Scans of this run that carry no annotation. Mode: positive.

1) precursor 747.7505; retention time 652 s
strong (>30%): 370.743 372.736 374.734 427.732 428.694 430.695 432.693 483.699
medium (5-30%): 258.816 376.733

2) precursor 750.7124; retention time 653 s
strong (>30%): 256.816 372.741 374.734 427.732 428.699 430.696 432.695 486.655 488.655
medium (5-30%): 490.656

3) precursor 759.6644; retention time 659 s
strong (>30%): 254.824 430.693 432.692 434.691 486.653 488.652 490.653 546.612 548.608
medium (5-30%): 256.819

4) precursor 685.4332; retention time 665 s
strong (>30%): 685.431
medium (5-30%): 177.104 256.823 310.695 312.784 355.075 398.771 495.268 543.410 610.374

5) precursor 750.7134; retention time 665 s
strong (>30%): 372.737 374.732 376.727 428.695 430.696 432.693 434.687 485.691 486.659 488.657

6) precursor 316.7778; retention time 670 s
strong (>30%): 80.948 82.945 107.065 138.902 140.903 156.912 198.097 212.089 256.119 302.140

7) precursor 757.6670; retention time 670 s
strong (>30%): 430.698 432.696 434.693 488.656 490.656 492.651 544.612 546.617
medium (5-30%): 436.688 548.614

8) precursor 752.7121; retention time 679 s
strong (>30%): 372.736 374.735 428.700 430.697 432.694 434.690 488.659 490.654
medium (5-30%): 254.827 486.654

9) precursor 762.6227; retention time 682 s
strong (>30%): 256.823 372.739 430.701 432.698 488.658 490.652 546.614 548.609 550.609
medium (5-30%): 434.696

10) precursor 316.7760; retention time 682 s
strong (>30%): 80.948 140.901 163.151 190.106 193.089 212.106 213.124 236.107 259.105 275.196

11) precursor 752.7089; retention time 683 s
strong (>30%): 254.826 372.735 374.736 428.696 430.696 432.696 434.691 485.696 488.654 490.652

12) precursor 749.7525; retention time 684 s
strong (>30%): 372.736 374.737 376.731 427.739 428.701 429.731 430.696 432.693 483.701
medium (5-30%): 256.819

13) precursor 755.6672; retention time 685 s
strong (>30%): 430.694 432.694 434.688 486.656 488.654 490.651
medium (5-30%): 256.818 374.734 428.700 487.687

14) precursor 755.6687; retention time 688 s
strong (>30%): 254.820 428.699 430.698 432.692 436.687 485.690 486.661 488.655
medium (5-30%): 372.738 434.693

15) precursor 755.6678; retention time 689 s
strong (>30%): 254.822 372.733 430.700 432.692 434.694 488.654 490.652 492.652
medium (5-30%): 487.688 546.615

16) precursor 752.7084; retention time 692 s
strong (>30%): 256.820 374.735 428.700 429.731 430.701 432.691 488.656 490.654
medium (5-30%): 434.686 486.662

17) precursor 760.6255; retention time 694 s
strong (>30%): 254.821 256.819 430.698 432.692 434.692 488.658 490.653 546.613 548.613 550.613

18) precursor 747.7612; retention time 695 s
strong (>30%): 254.819 314.778 372.738 374.737 425.736 427.735 428.698 429.732 430.695 432.690

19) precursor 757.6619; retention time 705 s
strong (>30%): 256.819 372.735 430.694 432.694 488.654 546.612 548.610
medium (5-30%): 312.776 486.654 544.614

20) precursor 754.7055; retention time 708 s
strong (>30%): 256.822 370.741 374.733 428.697 430.699 432.693 434.690 486.657 488.654 492.656

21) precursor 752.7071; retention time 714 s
strong (>30%): 254.823 372.741 428.699 430.698 432.691 436.686 486.653 488.659
medium (5-30%): 429.738 434.692

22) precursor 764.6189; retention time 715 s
strong (>30%): 256.822 372.738 374.734 430.697 432.695 488.656 546.616 548.614 550.608 606.572

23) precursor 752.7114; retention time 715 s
strong (>30%): 370.742 372.733 376.732 428.697 430.696 432.693 434.690 486.662 488.653
medium (5-30%): 314.780

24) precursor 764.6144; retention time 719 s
strong (>30%): 546.610 548.611 550.608 552.607 601.615 604.574 606.568 608.566
medium (5-30%): 486.667 544.614

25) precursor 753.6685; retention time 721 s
strong (>30%): 376.732 430.696 432.691 434.688 486.659 488.656 490.654
medium (5-30%): 256.817 429.736 751.511

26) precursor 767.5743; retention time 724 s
strong (>30%): 256.818 314.781 372.738 430.694 432.696 436.676 488.654 550.607 606.569 608.565

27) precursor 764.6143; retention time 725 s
strong (>30%): 492.655 546.610 548.614 550.608 552.597 603.622 604.574 606.567 608.569
medium (5-30%): 602.571

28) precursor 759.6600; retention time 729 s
strong (>30%): 256.818 374.732 430.694 432.689 436.687 488.656 490.651 492.650 546.613 548.611

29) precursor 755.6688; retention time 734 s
strong (>30%): 428.694 430.697 432.696 434.687 486.655 488.657 490.655 492.650 544.614 546.616

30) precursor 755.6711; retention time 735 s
strong (>30%): 256.823 430.699 432.695 488.659 490.650 492.650
medium (5-30%): 372.740 434.690 486.664 546.618

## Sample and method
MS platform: maXis
Run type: pooled QC
Method: maXis QTOF
Project: Coral Interface Metabolomics
